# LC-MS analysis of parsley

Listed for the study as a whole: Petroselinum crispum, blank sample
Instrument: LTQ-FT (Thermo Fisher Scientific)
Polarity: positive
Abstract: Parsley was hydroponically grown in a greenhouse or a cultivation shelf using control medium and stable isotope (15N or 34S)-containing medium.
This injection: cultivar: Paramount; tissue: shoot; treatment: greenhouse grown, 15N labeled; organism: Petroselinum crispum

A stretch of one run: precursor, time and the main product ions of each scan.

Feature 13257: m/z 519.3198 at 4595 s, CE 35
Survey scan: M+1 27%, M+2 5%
{185.0428, 0.383},
{186.0986, 0.069},
{271.1020, 0.026},
{272.0558, 0.043},
{501.5718, 0.407},
{502.3769, 1.000}

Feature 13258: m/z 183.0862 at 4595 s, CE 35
{69.0382, 0.047},
{98.9347, 0.044},
{104.9805, 0.062},
{111.0019, 0.036},
{123.0379, 0.081},
{129.0039, 0.053},
{137.1131, 0.159},
{138.9614, 0.242},
{142.0262, 0.380},
{147.0909, 0.380},
{153.0657, 0.036},
{155.0358, 0.061},
{165.0323, 1.000}

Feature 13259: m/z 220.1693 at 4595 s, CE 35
{105.0049, 0.364},
{122.0149, 1.000},
{147.8164, 0.098},
{175.9062, 0.026}

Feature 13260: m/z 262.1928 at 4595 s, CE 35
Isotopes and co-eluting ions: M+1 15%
{133.9365, 0.105},
{135.8269, 0.064},
{145.8997, 0.468},
{161.0473, 0.062},
{163.9938, 0.077},
{187.9996, 0.090},
{191.9758, 0.083},
{202.0340, 0.224},
{206.1991, 0.829},
{214.2319, 0.083},
{216.2263, 0.289},
{218.9032, 0.045},
{225.9037, 0.053},
{232.8833, 0.068},
{244.2469, 0.607},
{247.2916, 1.000}

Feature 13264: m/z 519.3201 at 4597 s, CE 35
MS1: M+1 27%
{184.9960, 0.285},
{185.9603, 0.077},
{270.9708, 0.029},
{272.0475, 0.027},
{501.3223, 0.098},
{502.3600, 1.000}

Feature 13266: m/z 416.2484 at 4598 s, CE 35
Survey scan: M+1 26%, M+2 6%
{131.0578, 0.258},
{225.1092, 0.263},
{241.0815, 0.253},
{251.1221, 0.163},
{273.7892, 0.187},
{288.2266, 0.158},
{303.1362, 0.234},
{310.0901, 0.214},
{319.0449, 0.185},
{329.2684, 0.455},
{333.1226, 0.285},
{357.2880, 0.395},
{381.2865, 0.608},
{382.0664, 1.000},
{389.2777, 0.237},
{398.1916, 0.172},
{399.0604, 0.656},
{399.9477, 0.239}

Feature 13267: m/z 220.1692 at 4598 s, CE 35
{121.9560, 1.000},
{137.0538, 0.065},
{178.9406, 0.066},
{192.1002, 0.138},
{202.0269, 0.103}

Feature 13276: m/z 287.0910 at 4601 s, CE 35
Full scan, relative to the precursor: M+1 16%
{200.9793, 0.036},
{202.1518, 0.071},
{203.0120, 1.000}

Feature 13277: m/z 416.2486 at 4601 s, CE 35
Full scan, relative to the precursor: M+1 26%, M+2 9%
{128.9174, 0.056},
{131.0549, 0.058},
{153.0342, 0.053},
{157.0819, 0.079},
{235.1022, 0.068},
{251.7156, 0.065},
{255.1399, 0.074},
{268.9366, 0.066},
{301.1754, 0.054},
{325.1338, 0.068},
{329.0846, 0.109},
{371.0981, 0.096},
{381.8911, 1.000},
{398.4265, 0.177},
{399.1420, 0.510},
{399.8841, 0.086},
{402.3267, 0.065},
{403.3557, 0.063}

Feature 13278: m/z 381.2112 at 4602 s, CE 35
{147.1935, 0.030},
{180.9400, 0.039},
{206.9776, 0.027},
{208.9421, 0.030},
{217.2479, 0.027},
{250.9966, 0.206},
{265.2444, 0.025},
{267.0620, 0.042},
{287.0165, 0.033},
{295.2952, 0.054},
{314.0807, 0.064},
{321.2448, 0.061},
{323.1791, 0.039},
{325.2427, 0.056},
{327.2487, 0.046},
{349.2662, 0.041},
{351.1192, 0.036},
{363.3392, 1.000}

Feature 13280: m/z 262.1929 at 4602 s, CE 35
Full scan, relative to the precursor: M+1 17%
{98.1089, 0.066},
{145.0807, 0.412},
{146.0412, 0.463},
{163.1615, 0.271},
{164.0093, 0.452},
{175.1824, 0.114},
{202.1864, 0.213},
{203.2480, 0.083},
{206.1174, 0.184},
{215.9440, 0.106},
{219.2714, 0.245},
{219.9597, 0.091},
{225.9340, 0.167},
{233.9128, 0.163},
{244.0042, 1.000},
{245.0760, 0.215},
{247.2560, 0.210},
{253.2027, 0.149}

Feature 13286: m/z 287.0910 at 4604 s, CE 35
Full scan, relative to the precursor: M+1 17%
{200.9720, 0.036},
{202.9300, 1.000}
